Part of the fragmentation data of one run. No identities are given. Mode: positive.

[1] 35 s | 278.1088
         m/z    Rel. Int.
-------------------------
     62.9820         11.3
     80.9479         18.0
     82.9449          4.3
    150.0136          3.3
    191.0766         56.8
    204.1083          5.6
    216.1084          3.9
    219.0828          7.8
    230.0874         15.1
    248.0979         88.6
    249.1014          3.7
    260.0976          3.3
    278.1086        100.0

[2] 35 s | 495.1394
         m/z    Rel. Int.
-------------------------
     96.9217         10.1
    191.0765        100.0
    192.0804          3.7
    200.0403          3.2
    244.8704          7.6
    254.8994          4.1
    292.1239          3.3
    359.1638         15.2
    427.1795         10.6

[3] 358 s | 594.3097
         m/z    Rel. Int.
-------------------------
     52.0301          1.0
    156.1754          1.2
    576.2991         11.0
    594.3098        100.0

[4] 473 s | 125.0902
         m/z    Rel. Int.
-------------------------
     83.0604         32.9
     84.0443          7.3
    107.0604          7.0
    125.0906        100.0

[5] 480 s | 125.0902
         m/z    Rel. Int.
-------------------------
     83.0603         31.3
     84.0442          5.3
    107.0603          6.4
    125.0906        100.0

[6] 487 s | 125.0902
         m/z    Rel. Int.
-------------------------
     83.0604         31.5
     84.0443          3.9
    107.0604          6.6
    125.0906        100.0

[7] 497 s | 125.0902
         m/z    Rel. Int.
-------------------------
     83.0604         31.9
    107.0606          5.1
    125.0906        100.0

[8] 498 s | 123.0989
         m/z    Rel. Int.
-------------------------
     82.0651        100.0
     83.0605         31.6

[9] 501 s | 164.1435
         m/z    Rel. Int.
-------------------------
    122.0964          7.3
    123.0916         94.6
    124.0869          7.9
    124.0951          5.0
    164.1434        100.0

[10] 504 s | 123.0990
         m/z    Rel. Int.
-------------------------
     82.0651        100.0

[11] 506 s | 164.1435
         m/z    Rel. Int.
-------------------------
    122.0964          6.7
    123.0916        100.0
    124.0869          8.5
    124.0953          3.8
    164.1434         88.9

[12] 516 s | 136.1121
         m/z    Rel. Int.
-------------------------
    121.0886          3.3
    136.1121        100.0

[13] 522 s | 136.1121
         m/z    Rel. Int.
-------------------------
    121.0886          3.4
    136.1121        100.0

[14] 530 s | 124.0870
         m/z    Rel. Int.
-------------------------
     82.0651         19.0
    124.0870        100.0

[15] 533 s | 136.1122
         m/z    Rel. Int.
-------------------------
    121.0886          2.7
    136.1121        100.0

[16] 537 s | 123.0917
         m/z    Rel. Int.
-------------------------
     82.0653          2.0
    123.0916        100.0

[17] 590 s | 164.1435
         m/z    Rel. Int.
-------------------------
    123.0916        100.0
    124.0951          5.9
    164.1434         71.3

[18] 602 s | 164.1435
         m/z    Rel. Int.
-------------------------
    122.0965          3.1
    123.0916         75.9
    124.0953          3.2
    164.1434        100.0

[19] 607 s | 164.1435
         m/z    Rel. Int.
-------------------------
    122.0963          3.7
    123.0916         71.6
    124.0951          3.9
    164.1434        100.0

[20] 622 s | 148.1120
         m/z    Rel. Int.
-------------------------
     64.9274         13.5
    105.9538          5.7
    123.9644         72.0
    124.9680          5.3
    148.1120        100.0

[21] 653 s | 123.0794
         m/z    Rel. Int.
-------------------------
     79.0540         47.6
     82.0651        100.0
     83.0603         98.2

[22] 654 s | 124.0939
         m/z    Rel. Int.
-------------------------
     82.0651         33.1
     83.0604        100.0
    107.0606         19.7

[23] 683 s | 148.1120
         m/z    Rel. Int.
-------------------------
     64.9275         15.1
    105.9540          7.3
    123.9644        100.0
    124.9682          7.3
    148.1121         50.9

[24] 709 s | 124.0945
         m/z    Rel. Int.
-------------------------
     83.0604        100.0
    107.0604         19.3

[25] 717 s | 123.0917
         m/z    Rel. Int.
-------------------------
     82.0652          1.9
    123.0916        100.0

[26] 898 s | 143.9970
         m/z    Rel. Int.
-------------------------
     84.9597        100.0
     99.0440         10.5
    102.9703         19.3
    120.0236          4.1
    120.9808          5.9
    122.0193          3.7
    125.9863          5.9
    143.9969          4.3

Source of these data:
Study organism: Mammalia
Instrument: Q Exactive
Sample: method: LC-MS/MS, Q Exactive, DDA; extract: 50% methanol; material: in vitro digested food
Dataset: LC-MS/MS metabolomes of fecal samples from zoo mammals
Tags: Feces
